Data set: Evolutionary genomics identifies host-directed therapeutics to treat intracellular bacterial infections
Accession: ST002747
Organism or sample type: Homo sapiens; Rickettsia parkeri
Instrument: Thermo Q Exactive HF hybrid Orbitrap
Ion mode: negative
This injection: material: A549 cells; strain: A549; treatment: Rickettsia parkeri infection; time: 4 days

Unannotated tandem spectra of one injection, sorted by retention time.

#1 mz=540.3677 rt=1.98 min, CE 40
466.328:100 78.958:61 301.808:29 377.244:21 301.774:21 59.013:18 81.958:15 78.969:15

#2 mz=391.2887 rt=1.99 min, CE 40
59.013:100 301.795:4 331.265:3 255.934:2

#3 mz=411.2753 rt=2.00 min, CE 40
59.012:100 130.968:18 73.930:18 62.053:18

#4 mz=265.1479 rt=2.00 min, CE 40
265.148:100 96.959:98 101.892:7

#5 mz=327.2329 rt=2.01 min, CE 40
327.233:100 283.243:58 59.012:24 229.196:15 301.793:9 293.005:4 145.103:4 127.170:4 54.046:3

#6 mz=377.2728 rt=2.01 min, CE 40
301.798:100 74.120:73 233.330:73 315.548:70 94.866:65 257.671:64 250.388:60 108.364:58 190.251:57

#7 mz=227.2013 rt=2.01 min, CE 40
227.201:100 179.980:2 69.042:1 52.997:1

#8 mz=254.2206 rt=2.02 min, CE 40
254.220:100 107.453:8 93.056:6 103.558:6 95.361:6 52.278:6

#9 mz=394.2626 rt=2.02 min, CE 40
61.987:100 301.792:60 282.294:26 82.867:25 70.942:23 159.933:22

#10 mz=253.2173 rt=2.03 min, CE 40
253.217:100 253.154:1

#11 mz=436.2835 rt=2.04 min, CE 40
436.280:100 78.958:95 196.039:39 140.011:38 301.792:35 290.997:22 338.309:21 397.298:20 137.840:20 138.116:19

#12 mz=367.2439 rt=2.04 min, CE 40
301.795:100 115.972:70 280.105:67 330.917:59 240.915:56 97.909:56

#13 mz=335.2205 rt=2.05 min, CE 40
253.217:100 335.221:24 301.790:15 59.013:14 72.953:9

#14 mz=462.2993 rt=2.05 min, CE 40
78.958:100 462.299:95 196.038:30 140.010:21 265.255:16 301.808:12 208.242:10 196.016:8

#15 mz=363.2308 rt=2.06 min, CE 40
301.784:100 100.054:80 202.685:76 106.888:75 120.337:73 106.718:72 65.548:70 52.537:69

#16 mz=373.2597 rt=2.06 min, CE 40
301.772:100 301.808:96 323.924:57 206.064:55 129.065:54 92.879:53 76.087:51 215.858:51 56.051:48

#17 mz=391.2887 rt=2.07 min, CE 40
59.013:100 301.793:3 331.269:3

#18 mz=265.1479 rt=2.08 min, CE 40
96.959:100 265.148:98 55.993:5 55.996:5 54.950:4

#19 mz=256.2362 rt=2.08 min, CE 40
256.236:100 184.043:8 114.954:6 229.799:6 65.956:5

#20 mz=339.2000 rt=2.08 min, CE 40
339.200:100 183.011:27 301.804:10 282.177:9 63.958:9 267.798:9

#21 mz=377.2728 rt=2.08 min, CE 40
301.778:100 301.811:79 224.208:66 54.660:57 55.258:56

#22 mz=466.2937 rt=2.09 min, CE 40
269.249:100 466.298:64 78.958:18 301.802:18 118.127:15 118.859:14

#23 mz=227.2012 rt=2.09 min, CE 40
227.201:100 92.994:3 157.285:2 81.891:2 143.575:2 79.381:2 143.686:2

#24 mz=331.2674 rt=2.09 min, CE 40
331.268:100 313.257:23 301.788:13 149.266:9 69.772:8 75.654:8 279.646:8

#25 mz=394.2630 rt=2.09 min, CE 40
61.987:100 301.796:40 59.013:20 210.134:19

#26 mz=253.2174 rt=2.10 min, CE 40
253.217:100 63.303:1

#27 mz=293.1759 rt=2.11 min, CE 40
221.154:100 236.105:89 293.177:84 193.159:82 220.147:56 192.116:43 136.089:36 96.959:28 249.187:20 230.957:10 51.054:9 216.790:9 160.969:8

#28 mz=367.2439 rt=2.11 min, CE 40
301.799:100 212.874:88 123.095:83 214.943:82 149.856:82 60.947:75 64.025:72 76.911:69

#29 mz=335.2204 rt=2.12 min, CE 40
253.217:100 59.013:25 335.221:15 301.781:13

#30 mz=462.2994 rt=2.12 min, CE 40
462.299:100 78.958:95 140.011:29 196.037:21 265.253:13 301.777:4 122.000:3 301.811:3 401.250:3 152.995:2

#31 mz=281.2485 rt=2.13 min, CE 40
281.249:100 194.991:1

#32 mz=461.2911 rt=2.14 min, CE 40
59.013:100 301.786:48 210.187:15 272.241:14 66.077:14 80.987:14 201.964:14 64.017:13

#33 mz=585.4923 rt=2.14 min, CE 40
253.217:100 301.807:24 58.635:20 411.174:19 92.641:17 70.471:15

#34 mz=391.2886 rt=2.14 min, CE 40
59.013:100 301.793:3

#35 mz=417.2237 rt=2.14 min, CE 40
59.013:100 253.218:69 335.222:53 301.780:37 301.816:32 321.349:18 355.989:17 388.004:17 52.936:16

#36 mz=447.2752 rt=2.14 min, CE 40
301.777:100 168.307:80 178.484:76 189.042:75 114.192:74 73.745:70 63.854:67 57.443:66 56.769:63

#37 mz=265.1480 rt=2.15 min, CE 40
96.959:100 265.148:93 184.041:4 210.154:4

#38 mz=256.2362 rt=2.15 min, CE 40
256.236:100 99.200:6 60.974:5 93.047:5

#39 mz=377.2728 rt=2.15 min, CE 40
301.782:100 198.166:45 81.016:39 99.937:34 82.976:33 234.962:33

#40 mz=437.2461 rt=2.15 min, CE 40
59.013:100 301.797:80 77.631:78 50.525:68 71.692:59 55.406:58 55.996:56 83.162:56

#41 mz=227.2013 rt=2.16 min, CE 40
227.201:100 193.891:3 118.341:3 157.518:3 182.772:3 71.240:3 53.483:3 91.748:3 204.395:3 77.620:2

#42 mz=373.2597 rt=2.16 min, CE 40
301.783:100 177.003:76 259.987:75 72.921:73

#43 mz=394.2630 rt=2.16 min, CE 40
61.987:100 301.804:56 388.877:19 168.035:17 65.049:17 60.063:13

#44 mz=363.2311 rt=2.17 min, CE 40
144.968:100 301.804:91 262.951:85 52.076:85 301.769:85 65.046:69

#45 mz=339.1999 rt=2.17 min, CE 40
339.199:100 183.012:31 301.781:22 50.931:8

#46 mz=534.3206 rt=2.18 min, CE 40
115.039:100 301.802:48 59.013:43 135.048:26 257.271:25

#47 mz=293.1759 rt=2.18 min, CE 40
221.154:100 293.177:70 236.104:70 193.159:64 220.146:45 136.088:34 96.959:27 192.116:21 249.187:20 71.013:9

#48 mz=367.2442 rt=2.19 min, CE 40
301.799:100 98.120:66 120.119:65

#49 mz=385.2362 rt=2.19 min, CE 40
303.233:100 385.237:21 59.013:21 301.777:14 318.215:8 338.856:7 115.855:7

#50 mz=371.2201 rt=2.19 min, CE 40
303.233:100 301.787:51 371.223:25 299.932:15 76.966:12 86.023:12

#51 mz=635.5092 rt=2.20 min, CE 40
303.233:100 181.673:34 339.987:24 118.089:23 159.558:22 83.745:22 79.578:21 74.142:21 94.804:20 82.401:20 97.239:20 52.667:20
